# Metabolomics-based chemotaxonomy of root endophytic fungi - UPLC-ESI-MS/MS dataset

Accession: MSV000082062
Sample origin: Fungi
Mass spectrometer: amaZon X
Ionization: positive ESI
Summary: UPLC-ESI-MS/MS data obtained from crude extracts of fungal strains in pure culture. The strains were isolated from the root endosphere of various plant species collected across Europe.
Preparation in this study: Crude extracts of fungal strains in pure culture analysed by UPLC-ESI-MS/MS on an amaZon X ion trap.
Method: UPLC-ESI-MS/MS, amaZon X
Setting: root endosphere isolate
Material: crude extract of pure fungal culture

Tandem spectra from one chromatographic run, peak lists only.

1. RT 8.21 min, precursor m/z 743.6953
<peaks>
> 725.3206 = 15
> 714.2530 = 43
> 713.3030 = 100
> 683.3380 = 14
> 581.0906 = 12
> 570.1076 = 21
> 569.1136 = 69
> 540.0792 = 18
> 539.1624 = 33
> 394.9125 = 13
</peaks>

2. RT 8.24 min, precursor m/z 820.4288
<peaks>
> 802.2927 = 16
> 591.1074 = 19
> 590.2026 = 100
> 589.9033 = 45
> 572.1699 = 45
> 554.1838 = 31
> 536.1530 = 27
> 518.1172 = 23
> 360.0393 = 87
> 342.0615 = 22
</peaks>

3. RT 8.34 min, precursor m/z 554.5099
<peaks>
> 537.1418 = 25
> 536.1450 = 100
> 519.0293 = 16
> 518.0786 = 25
> 379.9662 = 8
> 352.0640 = 9
> 343.0001 = 8
> 342.0499 = 20
> 324.0219 = 20
> 270.0740 = 7
</peaks>

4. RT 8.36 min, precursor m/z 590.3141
<peaks>
> 573.1501 = 15
> 572.1641 = 90
> 555.0910 = 22
> 554.1145 = 67
> 536.1354 = 31
> 518.0760 = 20
> 480.0510 = 38
> 360.9671 = 22
> 360.0010 = 100
> 342.0059 = 51
</peaks>

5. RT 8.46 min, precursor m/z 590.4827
<peaks>
> 573.1600 = 15
> 572.1613 = 44
> 554.1718 = 22
> 536.0897 = 20
> 518.1522 = 24
> 361.0143 = 15
> 359.9987 = 100
> 343.0043 = 12
> 342.0629 = 43
> 332.0908 = 8
</peaks>

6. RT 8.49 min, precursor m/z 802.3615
<peaks>
> 784.3518 = 35
> 748.3542 = 30
> 590.1321 = 53
> 572.1827 = 100
> 555.1011 = 18
> 554.1469 = 61
> 536.1644 = 57
> 518.1320 = 36
> 360.0255 = 93
> 342.0411 = 37
</peaks>

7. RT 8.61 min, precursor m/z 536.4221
<peaks>
> 519.0013 = 23
> 518.1101 = 100
> 305.9614 = 92
> 288.9520 = 17
> 287.9479 = 76
> 269.9252 = 19
> 251.9550 = 13
> 243.9826 = 12
> 227.9339 = 27
> 203.0242 = 81
</peaks>

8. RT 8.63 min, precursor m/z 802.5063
<peaks>
> 766.2670 = 17
> 748.2359 = 11
> 590.1245 = 46
> 572.1465 = 47
> 554.1853 = 34
> 536.1281 = 37
> 518.1405 = 21
> 361.0318 = 12
> 360.0161 = 100
> 342.0284 = 23
</peaks>

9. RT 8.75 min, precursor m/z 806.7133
<peaks>
> 744.2698 = 16
> 743.2626 = 48
> 742.3407 = 100
</peaks>

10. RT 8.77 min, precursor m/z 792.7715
<peaks>
> 730.2284 = 11
> 729.2560 = 47
> 728.3077 = 100
</peaks>

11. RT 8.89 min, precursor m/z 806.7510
<peaks>
> 788.2600 = 4
> 744.3401 = 12
> 743.2655 = 42
> 742.3043 = 100
</peaks>

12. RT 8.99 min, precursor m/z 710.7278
<peaks>
> 692.3204 = 13
> 674.1729 = 5
> 509.2574 = 5
> 508.2834 = 7
> 499.2107 = 12
> 498.2076 = 66
> 481.2343 = 17
> 480.1568 = 100
> 396.1081 = 11
> 236.0105 = 15
</peaks>

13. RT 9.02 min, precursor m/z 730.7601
<peaks>
> 712.2273 = 3
> 711.3514 = 3
> 501.2807 = 33
> 500.2356 = 97
> 484.2296 = 3
> 483.2078 = 31
> 482.2137 = 100
> 401.3102 = 2
> 386.9376 = 2
> 236.0404 = 8
</peaks>

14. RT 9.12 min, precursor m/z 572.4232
<peaks>
> 555.1384 = 30
> 554.1335 = 100
> 537.1547 = 29
> 536.1476 = 80
> 519.1354 = 14
> 518.1173 = 46
> 360.9943 = 10
> 360.0294 = 84
> 343.0104 = 10
> 342.0288 = 43
</peaks>

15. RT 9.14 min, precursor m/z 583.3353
<peaks>
> 566.9573 = 4
> 565.9345 = 17
> 564.9666 = 54
> 542.9281 = 7
> 541.9689 = 32
> 540.9597 = 100
> 531.8820 = 3
> 525.8906 = 3
> 523.9846 = 3
> 522.9409 = 8
</peaks>

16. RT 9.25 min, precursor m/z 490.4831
<peaks>
> 474.1415 = 3
> 473.0905 = 31
> 472.1336 = 100
> 456.0843 = 3
> 455.1118 = 28
> 454.1270 = 86
> 437.1108 = 7
> 436.1326 = 20
> 292.0123 = 4
> 255.9767 = 3
</peaks>

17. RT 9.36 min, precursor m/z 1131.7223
<peaks>
> 773.2399 = 45
> 772.2603 = 100
> 771.3718 = 6
> 770.3526 = 5
> 754.3033 = 5
> 743.2366 = 12
> 742.2584 = 38
> 610.0856 = 10
> 609.1314 = 12
> 412.9342 = 8
</peaks>

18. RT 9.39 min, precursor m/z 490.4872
<peaks>
> 474.1065 = 3
> 473.1205 = 24
> 472.1323 = 100
> 456.1509 = 2
> 455.1082 = 25
> 454.1416 = 74
> 437.0668 = 8
> 436.0728 = 13
> 291.9579 = 3
> 229.9810 = 2
</peaks>

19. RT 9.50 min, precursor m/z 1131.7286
<peaks>
> 773.2064 = 44
> 772.2382 = 100
> 771.3917 = 5
> 770.3429 = 7
> 754.2624 = 5
> 743.2261 = 14
> 742.2643 = 32
> 610.0661 = 9
> 609.0924 = 12
> 412.9483 = 5
</peaks>

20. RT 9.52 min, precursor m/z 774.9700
<peaks>
> 755.2480 = 16
> 745.2158 = 23
> 744.2369 = 32
> 743.2733 = 100
> 742.3212 = 41
> 713.2582 = 18
> 610.0754 = 20
> 609.1192 = 21
> 415.9685 = 39
> 413.9236 = 26
</peaks>

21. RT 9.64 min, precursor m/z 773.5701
<peaks>
> 755.2745 = 19
> 745.2678 = 16
> 744.2083 = 24
> 743.2469 = 83
> 742.2144 = 100
> 713.2774 = 19
> 610.1007 = 49
> 609.0881 = 52
> 413.9207 = 16
> 412.9097 = 18
</peaks>

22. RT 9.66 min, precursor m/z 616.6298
<peaks>
> 600.2373 = 51
> 599.1622 = 40
> 598.1830 = 100
> 588.3154 = 9
> 580.0550 = 14
> 499.9596 = 10
> 376.2456 = 9
> 359.9387 = 39
> 342.0108 = 99
> 275.9909 = 12
</peaks>

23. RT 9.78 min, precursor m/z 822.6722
<peaks>
> 663.2192 = 9
> 662.2189 = 36
> 661.2170 = 100
> 562.0953 = 6
> 561.1351 = 19
> 545.1014 = 9
> 400.9742 = 10
> 399.9617 = 35
> 383.9778 = 18
> 265.9861 = 6
</peaks>

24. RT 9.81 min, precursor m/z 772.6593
<peaks>
> 755.2438 = 31
> 754.2473 = 25
> 744.3164 = 24
> 743.2125 = 43
> 742.2261 = 59
> 724.2746 = 24
> 610.0562 = 39
> 609.0906 = 100
> 598.0592 = 30
> 412.9278 = 41
</peaks>

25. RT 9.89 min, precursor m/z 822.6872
<peaks>
> 789.3523 = 11
> 662.2543 = 19
> 661.2177 = 100
> 563.0896 = 13
> 562.1112 = 11
> 561.1416 = 18
> 417.9454 = 10
> 401.9369 = 13
> 401.0063 = 11
> 399.9485 = 29
</peaks>

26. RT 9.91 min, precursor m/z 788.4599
<peaks>
> 769.3516 = 37
> 757.2759 = 61
> 729.2613 = 75
> 728.2819 = 82
> 705.2291 = 71
> 645.1836 = 39
> 627.1630 = 100
> 555.0878 = 86
> 527.0614 = 63
> 383.9436 = 36
</peaks>

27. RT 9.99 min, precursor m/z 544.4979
<peaks>
> 412.1225 = 4
> 411.0725 = 16
> 394.1238 = 7
> 393.0967 = 20
> 378.1312 = 24
> 377.1466 = 100
> 375.1695 = 5
> 269.0724 = 4
> 175.0238 = 9
> 173.0253 = 4
</peaks>

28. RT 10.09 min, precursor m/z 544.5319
<peaks>
> 529.2449 = 31
> 410.9935 = 20
> 403.0207 = 11
> 393.1047 = 41
> 378.0976 = 54
> 377.1222 = 100
> 290.9718 = 9
> 268.9897 = 11
> 267.0857 = 7
> 174.9744 = 12
</peaks>

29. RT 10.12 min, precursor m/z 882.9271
<peaks>
> 802.2289 = 5
> 801.3026 = 44
> 800.3505 = 100
> 784.2482 = 5
> 783.3171 = 34
> 782.3559 = 76
> 744.2921 = 5
> 743.3011 = 12
> 742.2984 = 33
> 539.1438 = 3
</peaks>

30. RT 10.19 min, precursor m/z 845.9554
<peaks>
> 802.3162 = 12
> 801.2872 = 61
> 800.3290 = 100
> 783.2888 = 11
> 782.3123 = 19
> 742.2560 = 7
> 558.0923 = 6
> 556.8656 = 5
> 262.0381 = 8
> 259.9809 = 7
</peaks>

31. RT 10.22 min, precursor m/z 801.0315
<peaks>
> 784.2874 = 39
> 783.2106 = 36
> 782.3268 = 100
> 742.2358 = 13
> 640.2229 = 23
> 639.2656 = 42
> 541.1356 = 18
> 277.9562 = 21
> 261.9423 = 18
> 243.9707 = 34
</peaks>

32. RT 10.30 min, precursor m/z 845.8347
<peaks>
> 802.2690 = 13
> 801.4033 = 36
> 800.2884 = 100
> 799.3225 = 8
> 783.3287 = 19
> 782.3160 = 33
> 695.2291 = 9
> 694.2940 = 10
> 558.1039 = 8
> 261.9365 = 14
</peaks>

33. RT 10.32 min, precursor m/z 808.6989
<peaks>
> 790.2772 = 12
> 765.2389 = 33
> 764.2995 = 93
> 648.0869 = 24
> 647.1644 = 100
> 563.1610 = 27
> 547.0603 = 13
> 415.8793 = 17
> 385.9698 = 29
> 383.9879 = 15
</peaks>

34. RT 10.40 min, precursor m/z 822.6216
<peaks>
> 806.3123 = 15
> 805.3304 = 62
> 804.3280 = 100
> 717.3056 = 12
> 716.2980 = 32
> 662.2682 = 6
> 661.1960 = 10
> 645.2603 = 10
> 561.1437 = 6
> 383.9498 = 5
</peaks>

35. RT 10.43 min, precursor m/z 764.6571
<peaks>
> 693.2155 = 26
> 692.1739 = 64
> 646.1576 = 60
> 618.1467 = 34
> 617.1547 = 100
> 545.0694 = 57
> 518.1047 = 27
> 517.0710 = 81
> 444.8804 = 45
> 369.9406 = 23
</peaks>

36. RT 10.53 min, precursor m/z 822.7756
<peaks>
> 804.3248 = 18
> 662.2075 = 30
> 661.2232 = 100
> 646.2466 = 16
> 645.2332 = 44
> 561.1323 = 24
> 545.1389 = 13
> 399.9732 = 25
> 385.0158 = 14
> 383.9903 = 53
</peaks>

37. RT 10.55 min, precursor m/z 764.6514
<peaks>
> 748.2903 = 77
> 746.3973 = 100
> 717.1139 = 52
> 703.4287 = 55
> 683.1745 = 69
> 584.2102 = 92
> 546.1138 = 63
> 358.0531 = 59
> 326.8713 = 92
> 255.0409 = 59
</peaks>

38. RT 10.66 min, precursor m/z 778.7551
<peaks>
> 706.1830 = 16
> 631.1961 = 44
> 618.1661 = 31
> 617.1829 = 100
> 545.1204 = 50
> 531.1201 = 27
> 517.1125 = 36
> 384.0334 = 20
> 369.9932 = 16
> 356.0161 = 22
</peaks>

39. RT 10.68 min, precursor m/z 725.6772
<peaks>
> 707.1842 = 14
> 696.3546 = 25
> 695.3286 = 80
> 694.9881 = 27
> 453.1022 = 35
> 436.0863 = 16
> 435.0989 = 100
> 424.1008 = 14
> 423.1129 = 24
> 405.1265 = 17
</peaks>

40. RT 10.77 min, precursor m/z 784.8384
<peaks>
> 756.3998 = 9
> 623.2860 = 8
> 541.1060 = 19
> 524.0934 = 9
> 523.1169 = 25
> 362.0518 = 13
> 262.9359 = 8
> 261.9670 = 100
> 244.0079 = 69
> 233.9858 = 7
</peaks>

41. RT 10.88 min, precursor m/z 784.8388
<peaks>
> 756.3218 = 9
> 541.0777 = 33
> 524.1393 = 9
> 523.0721 = 22
> 495.0663 = 9
> 362.0003 = 13
> 262.9722 = 20
> 261.9740 = 100
> 245.0153 = 8
> 244.0000 = 66
</peaks>

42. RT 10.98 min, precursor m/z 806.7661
<peaks>
> 647.1913 = 8
> 646.1841 = 41
> 645.2443 = 100
> 546.1437 = 14
> 545.1417 = 35
> 401.9967 = 5
> 385.9734 = 3
> 385.0023 = 20
> 384.0130 = 78
> 265.9571 = 7
</peaks>

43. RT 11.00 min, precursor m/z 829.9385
<peaks>
> 786.2950 = 12
> 785.2798 = 45
> 784.3669 = 100
> 542.1056 = 4
> 541.1270 = 10
> 540.7771 = 6
> 523.0465 = 5
> 262.9813 = 4
> 261.9820 = 17
> 244.0180 = 18
</peaks>

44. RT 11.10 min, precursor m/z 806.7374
<peaks>
> 647.1963 = 8
> 646.2180 = 39
> 645.2694 = 100
> 546.1193 = 13
> 545.1228 = 36
> 402.0146 = 6
> 384.9957 = 17
> 384.0103 = 72
> 284.0018 = 4
> 265.9962 = 9
</peaks>

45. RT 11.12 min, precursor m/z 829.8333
<peaks>
> 786.2747 = 7
> 785.2549 = 38
> 784.3551 = 100
> 750.3018 = 8
> 541.9553 = 4
> 541.1085 = 13
> 523.1373 = 5
> 262.9909 = 4
> 262.0120 = 19
> 244.0313 = 16
</peaks>

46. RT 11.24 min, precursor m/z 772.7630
<peaks>
> 646.1902 = 18
> 645.2316 = 49
> 612.2420 = 37
> 611.2255 = 100
> 545.1223 = 16
> 511.1304 = 36
> 385.0004 = 20
> 383.9770 = 70
> 350.0144 = 30
> 265.9918 = 12
</peaks>

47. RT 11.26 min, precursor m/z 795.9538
<peaks>
> 752.3715 = 6
> 751.3128 = 39
> 750.3355 = 100
> 541.0757 = 9
> 507.1182 = 9
> 489.1156 = 5
> 262.0209 = 15
> 244.9889 = 3
> 244.0279 = 18
> 228.0411 = 5
</peaks>

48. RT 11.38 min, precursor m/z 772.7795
<peaks>
> 646.2191 = 15
> 645.2278 = 47
> 612.1903 = 37
> 611.2389 = 100
> 545.1426 = 19
> 512.1168 = 10
> 511.1369 = 37
> 384.9926 = 18
> 383.9789 = 80
> 350.0301 = 35
</peaks>

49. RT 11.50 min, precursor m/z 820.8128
<peaks>
> 661.2599 = 8
> 660.2139 = 42
> 659.2807 = 100
> 560.1810 = 6
> 559.1749 = 22
> 545.1097 = 11
> 398.9818 = 12
> 398.0226 = 46
> 384.9996 = 5
> 383.9789 = 19
</peaks>

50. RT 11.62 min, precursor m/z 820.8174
<peaks>
> 661.2326 = 12
> 660.2134 = 36
> 659.2704 = 100
> 560.1581 = 9
> 559.1501 = 22
> 545.1761 = 10
> 399.0427 = 12
> 398.0097 = 46
> 383.9866 = 19
> 280.0179 = 6
</peaks>

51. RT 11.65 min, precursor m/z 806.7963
<peaks>
> 647.1803 = 5
> 646.2261 = 38
> 645.2227 = 100
> 546.1405 = 12
> 545.1394 = 27
> 386.0190 = 4
> 384.9997 = 17
> 384.0036 = 67
> 284.0089 = 4
> 265.9547 = 7
</peaks>

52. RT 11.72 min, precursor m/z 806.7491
<peaks>
> 647.2151 = 8
> 646.2240 = 37
> 645.2243 = 100
> 546.1378 = 12
> 545.1321 = 31
> 386.0157 = 5
> 384.9936 = 16
> 383.9825 = 62
> 283.9838 = 4
> 266.0292 = 7
</peaks>

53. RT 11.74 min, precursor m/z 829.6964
<peaks>
> 786.3517 = 6
> 785.2724 = 41
> 784.3309 = 100
> 783.7372 = 5
> 750.3550 = 7
> 748.3664 = 37
> 542.0772 = 4
> 541.0685 = 11
> 261.9830 = 15
> 244.0274 = 16
</peaks>

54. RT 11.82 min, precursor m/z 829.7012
<peaks>
> 786.3278 = 7
> 785.2842 = 39
> 784.3197 = 100
> 748.4421 = 16
> 542.0513 = 5
> 541.0869 = 13
> 523.1115 = 4
> 263.0074 = 4
> 261.9660 = 14
> 243.9846 = 12
</peaks>

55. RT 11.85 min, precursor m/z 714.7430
<peaks>
> 697.2925 = 55
> 696.6939 = 13
> 696.2791 = 100
> 695.9359 = 17
> 669.3525 = 13
> 668.3392 = 36
> 641.3055 = 26
> 640.3689 = 33
> 623.3011 = 12
> 541.1002 = 12
</peaks>

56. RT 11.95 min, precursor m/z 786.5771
<peaks>
> 646.1919 = 17
> 645.2062 = 41
> 626.2455 = 33
> 625.2641 = 100
> 545.1222 = 14
> 525.1571 = 36
> 384.9729 = 15
> 384.0167 = 62
> 365.0519 = 10
> 364.0456 = 31
</peaks>

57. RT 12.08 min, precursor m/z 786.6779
<peaks>
> 645.2070 = 47
> 626.2797 = 28
> 625.2397 = 100
> 613.3784 = 16
> 527.1281 = 13
> 525.1302 = 41
> 384.9468 = 25
> 383.9603 = 65
> 363.9827 = 40
> 261.9931 = 24
</peaks>

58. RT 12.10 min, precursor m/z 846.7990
<peaks>
> 785.3870 = 9
> 766.1955 = 13
> 765.3068 = 56
> 764.3855 = 100
> 763.4874 = 7
> 700.6155 = 7
> 615.2077 = 9
> 589.5628 = 13
> 541.1683 = 8
> 352.9545 = 7
</peaks>

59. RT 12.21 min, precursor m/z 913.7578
<peaks>
> 911.6017 = 34
> 896.5220 = 37
> 895.4442 = 100
> 683.1722 = 28
> 665.2485 = 27
> 655.4328 = 38
> 615.3446 = 22
> 613.4184 = 22
> 554.1245 = 64
> 536.1463 = 17
</peaks>

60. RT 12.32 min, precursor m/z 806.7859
<peaks>
> 647.2028 = 7
> 646.2339 = 40
> 645.2386 = 100
> 546.1284 = 14
> 545.1192 = 30
> 401.9504 = 4
> 384.9776 = 12
> 384.0022 = 69
> 283.9775 = 5
> 265.9974 = 9
</peaks>

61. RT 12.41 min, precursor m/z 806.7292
<peaks>
> 647.3005 = 7
> 646.2126 = 36
> 645.2260 = 100
> 546.0990 = 10
> 545.1074 = 26
> 401.9206 = 5
> 386.0438 = 4
> 384.9597 = 15
> 383.9947 = 53
> 265.9476 = 10
</peaks>

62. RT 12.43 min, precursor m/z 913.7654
<peaks>
> 896.4293 = 41
> 895.4598 = 100
> 665.2401 = 33
> 657.4111 = 48
> 656.4497 = 47
> 655.4547 = 93
> 616.4605 = 29
> 615.4287 = 56
> 613.4037 = 46
> 554.1479 = 54
</peaks>

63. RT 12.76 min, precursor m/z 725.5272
<peaks>
> 707.4300 = 15
> 707.0201 = 8
> 695.3110 = 10
> 454.0549 = 20
> 453.0974 = 71
> 436.0840 = 26
> 435.0923 = 100
> 423.1764 = 12
> 417.1410 = 18
> 405.0904 = 8
</peaks>

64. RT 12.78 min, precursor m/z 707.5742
<peaks>
> 705.4529 = 90
> 690.4271 = 26
> 689.3854 = 97
> 504.1370 = 72
> 436.0758 = 32
> 435.1085 = 100
> 418.1470 = 18
> 417.1066 = 62
> 405.1477 = 15
> 399.1684 = 21
</peaks>

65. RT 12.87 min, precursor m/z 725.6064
<peaks>
> 707.3348 = 12
> 695.3032 = 8
> 695.0477 = 6
> 454.0580 = 12
> 453.0919 = 65
> 436.0729 = 24
> 435.0797 = 100
> 423.0892 = 9
> 417.1152 = 14
> 405.1548 = 9
</peaks>

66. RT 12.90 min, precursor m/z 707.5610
<peaks>
> 705.4205 = 46
> 690.4042 = 23
> 689.3801 = 97
> 453.1826 = 20
> 436.0483 = 24
> 435.0932 = 100
> 418.1283 = 16
> 417.1019 = 45
> 405.0928 = 16
> 295.0510 = 12
</peaks>

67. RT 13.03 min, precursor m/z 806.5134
<peaks>
> 725.4114 = 8
> 725.0659 = 6
> 647.2651 = 10
> 646.2038 = 35
> 645.2280 = 100
> 546.0771 = 10
> 545.1148 = 31
> 385.0013 = 15
> 383.9561 = 63
> 265.9121 = 8
</peaks>

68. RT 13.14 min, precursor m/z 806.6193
<peaks>
> 787.4124 = 6
> 726.2930 = 7
> 725.3766 = 6
> 647.1461 = 7
> 646.1949 = 38
> 645.2252 = 100
> 546.0999 = 15
> 545.1107 = 35
> 384.9631 = 17
> 383.9636 = 71
</peaks>

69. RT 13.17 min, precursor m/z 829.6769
<peaks>
> 786.3928 = 11
> 785.3139 = 42
> 784.3090 = 100
> 783.7915 = 8
> 643.5336 = 5
> 545.2175 = 11
> 541.1254 = 18
> 262.9019 = 6
> 261.9274 = 18
> 244.0347 = 23
</peaks>

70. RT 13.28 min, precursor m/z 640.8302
<peaks>
> 624.8030 = 19
> 622.5842 = 47
> 604.3340 = 25
> 594.8033 = 18
> 593.1161 = 25
> 556.8358 = 30
> 401.9594 = 25
> 359.0844 = 32
> 283.0163 = 100
> 195.9594 = 24
</peaks>

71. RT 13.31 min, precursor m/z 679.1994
<peaks>
> 677.4095 = 46
> 660.7522 = 38
> 609.4183 = 33
> 596.3386 = 45
> 596.0443 = 49
> 550.1228 = 79
> 537.2393 = 42
> 379.2056 = 33
> 322.8131 = 100
> 304.0546 = 35
</peaks>

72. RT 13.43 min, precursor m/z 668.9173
<peaks>
> 633.3729 = 2
> 609.5227 = 2
> 313.1832 = 2
> 312.1420 = 16
> 311.1397 = 99
> 284.1317 = 12
> 283.1381 = 100
</peaks>

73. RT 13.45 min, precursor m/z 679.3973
<peaks>
> 677.3829 = 46
> 643.2740 = 17
> 619.2851 = 12
> 599.1263 = 18
> 597.0665 = 13
> 532.3348 = 15
> 435.1160 = 12
> 335.9691 = 22
> 323.8930 = 14
> 322.8699 = 100
</peaks>

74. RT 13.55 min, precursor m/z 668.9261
<peaks>
> 649.5267 = 55
> 624.2414 = 39
> 509.9045 = 39
> 463.0229 = 46
> 334.0842 = 40
> 330.9595 = 40
> 311.0909 = 100
> 292.0531 = 58
> 283.1048 = 39
> 214.8660 = 46
</peaks>

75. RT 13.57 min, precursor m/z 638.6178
<peaks>
> 636.4597 = 31
> 619.3343 = 26
> 592.6469 = 29
> 555.1902 = 35
> 521.2310 = 100
> 381.0843 = 22
> 379.9278 = 38
> 284.0645 = 36
> 283.0280 = 56
> 253.8976 = 63
</peaks>

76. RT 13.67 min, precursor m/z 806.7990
<peaks>
> 646.2117 = 43
> 645.1998 = 100
> 621.3696 = 3
> 546.1646 = 11
> 545.1066 = 45
> 402.0762 = 4
> 384.9475 = 12
> 383.9493 = 64
> 283.9848 = 5
> 265.8899 = 9
</peaks>

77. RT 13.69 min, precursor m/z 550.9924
<peaks>
> 532.3103 = 9
> 498.0842 = 5
> 490.2442 = 7
> 339.3031 = 4
> 326.3030 = 7
> 311.0223 = 11
> 299.2221 = 32
> 298.2123 = 100
> 296.0845 = 5
> 200.0647 = 6
</peaks>

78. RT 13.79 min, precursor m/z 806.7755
<peaks>
> 647.1097 = 5
> 646.1979 = 32
> 645.2057 = 100
> 549.1271 = 3
> 546.0701 = 7
> 545.1686 = 33
> 384.9447 = 22
> 383.9578 = 69
> 266.9658 = 4
> 266.0874 = 4
</peaks>

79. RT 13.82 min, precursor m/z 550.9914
<peaks>
> 533.4904 = 6
> 505.2198 = 14
> 493.2405 = 8
> 395.2226 = 12
> 394.2792 = 32
> 379.9335 = 9
> 299.1754 = 22
> 298.1785 = 100
> 294.0215 = 6
> 264.9280 = 8
</peaks>

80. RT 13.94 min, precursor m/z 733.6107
<peaks>
> 715.5533 = 37
> 698.8361 = 55
> 689.4363 = 37
> 655.3492 = 71
> 654.4021 = 100
> 652.2996 = 63
> 650.4146 = 62
> 572.4280 = 50
> 551.4279 = 38
> 531.2729 = 43
</peaks>

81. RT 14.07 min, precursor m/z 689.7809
<peaks>
> 644.4744 = 29
> 609.3678 = 35
> 607.3950 = 28
> 577.2405 = 18
> 533.2323 = 21
> 481.1180 = 32
> 463.0449 = 25
> 416.2211 = 23
> 361.9908 = 18
> 349.9551 = 100
</peaks>

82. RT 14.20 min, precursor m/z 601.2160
<peaks>
> 583.6306 = 30
> 582.4181 = 100
> 566.5847 = 16
> 564.2785 = 23
> 558.3031 = 20
> 532.2404 = 23
> 507.5828 = 8
> 442.8970 = 14
> 406.1786 = 23
> 220.9598 = 34
</peaks>

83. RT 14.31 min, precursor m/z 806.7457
<peaks>
> 647.2218 = 14
> 646.1797 = 35
> 645.1919 = 100
> 547.1180 = 5
> 546.1135 = 13
> 545.1221 = 38
> 401.9440 = 11
> 384.9803 = 24
> 383.9645 = 66
> 266.0474 = 4
</peaks>

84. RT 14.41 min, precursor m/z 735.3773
<peaks>
> 655.2643 = 17
> 654.2776 = 43
> 653.3241 = 100
> 520.1484 = 21
> 519.1934 = 54
> 503.2563 = 9
> 502.1852 = 32
> 501.1880 = 75
> 385.1422 = 7
> 384.9930 = 19
</peaks>

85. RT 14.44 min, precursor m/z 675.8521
<peaks>
> 657.3098 = 35
> 645.4151 = 25
> 563.1520 = 24
> 542.0399 = 25
> 541.1815 = 100
> 418.8939 = 69
> 389.9299 = 27
> 388.9041 = 37
> 336.0106 = 27
> 284.9030 = 29
</peaks>

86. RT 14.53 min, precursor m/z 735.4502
<peaks>
> 733.5969 = 8
> 717.3020 = 9
> 716.3207 = 8
> 706.4284 = 9
> 691.3032 = 8
> 655.3819 = 16
> 654.2374 = 100
> 653.1041 = 11
> 520.0173 = 18
> 519.0102 = 9
</peaks>

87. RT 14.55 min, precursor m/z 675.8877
<peaks>
> 654.3969 = 21
> 563.2671 = 57
> 549.1837 = 34
> 541.0933 = 43
> 463.0398 = 26
> 462.6779 = 23
> 353.7411 = 36
> 349.9778 = 50
> 335.9601 = 100
> 283.0346 = 41
</peaks>

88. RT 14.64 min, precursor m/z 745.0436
<peaks>
> 675.3392 = 10
> 666.3087 = 4
> 665.4147 = 2
> 665.2811 = 5
> 664.3262 = 37
> 663.3862 = 100
> 662.9552 = 4
> 608.2122 = 3
> 607.3416 = 10
> 551.1165 = 4
</peaks>

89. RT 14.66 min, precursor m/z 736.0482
<peaks>
> 655.3045 = 19
> 654.3049 = 78
> 653.3774 = 100
> 533.1361 = 5
</peaks>

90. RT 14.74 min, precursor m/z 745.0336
<peaks>
> 675.3231 = 3
> 666.3146 = 3
> 665.3762 = 12
> 664.3393 = 37
> 663.3636 = 100
> 608.2909 = 8
> 607.3565 = 16
</peaks>

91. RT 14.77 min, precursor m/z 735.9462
<peaks>
> 656.3329 = 5
> 655.3054 = 24
> 654.3073 = 100
> 653.3285 = 30
> 452.0051 = 2
</peaks>

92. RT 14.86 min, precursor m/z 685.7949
<peaks>
> 642.2725 = 48
> 641.2408 = 100
> 640.4027 = 94
> 630.2719 = 38
> 612.3968 = 34
> 603.2402 = 31
> 585.2717 = 32
> 515.2948 = 49
> 422.7405 = 34
> 236.8969 = 38
</peaks>

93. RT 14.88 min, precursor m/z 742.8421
<peaks>
> 675.3663 = 3
> 665.4440 = 3
> 664.3356 = 25
> 663.3542 = 100
> 608.2314 = 7
> 607.2803 = 11
> 551.2191 = 2
</peaks>

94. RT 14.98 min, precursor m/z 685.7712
<peaks>
> 641.8167 = 51
> 641.2226 = 100
> 640.4498 = 34
> 619.2297 = 41
> 598.0217 = 32
> 559.5219 = 54
> 514.4592 = 31
> 503.0843 = 39
> 430.0734 = 78
> 429.0693 = 98
</peaks>

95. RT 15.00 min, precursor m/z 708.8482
<peaks>
> 707.2670 = 3
> 691.3252 = 4
> 665.4033 = 6
> 664.4178 = 30
> 663.3774 = 100
> 662.8843 = 4
> 609.3062 = 3
> 608.5465 = 3
> 608.2972 = 8
> 607.2504 = 26
</peaks>

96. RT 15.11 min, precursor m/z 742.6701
<peaks>
> 726.4659 = 6
> 675.1789 = 5
> 667.6970 = 5
> 665.5146 = 5
> 664.3715 = 36
> 663.3566 = 100
> 609.2921 = 4
> 608.2952 = 15
> 607.2485 = 21
> 486.8050 = 4
</peaks>

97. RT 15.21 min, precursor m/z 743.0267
<peaks>
> 666.0381 = 4
> 665.4219 = 11
> 664.3905 = 38
> 664.0003 = 7
> 663.3855 = 100
> 608.2850 = 14
> 607.2556 = 13
> 573.4280 = 5
> 543.2726 = 4
> 409.1159 = 4
</peaks>

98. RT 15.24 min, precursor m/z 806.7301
<peaks>
> 787.6386 = 5
> 687.4240 = 6
> 647.1807 = 8
> 646.1622 = 17
> 645.2307 = 100
> 623.5519 = 8
> 546.1667 = 5
> 545.0714 = 29
> 384.9810 = 10
> 383.9573 = 53
</peaks>

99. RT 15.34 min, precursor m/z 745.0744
<peaks>
> 715.2286 = 26
> 666.3675 = 100
> 664.8472 = 23
> 664.4064 = 55
> 663.9934 = 26
> 663.2690 = 31
> 662.1917 = 23
> 589.3679 = 22
> 575.2721 = 23
> 524.3044 = 19
</peaks>

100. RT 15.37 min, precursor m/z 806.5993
<peaks>
> 804.6031 = 7
> 687.5293 = 3
> 647.2249 = 4
> 646.2591 = 30
> 645.1948 = 100
> 546.0861 = 16
> 545.0765 = 28
> 384.8534 = 10
> 383.9508 = 44
> 265.9803 = 8
</peaks>
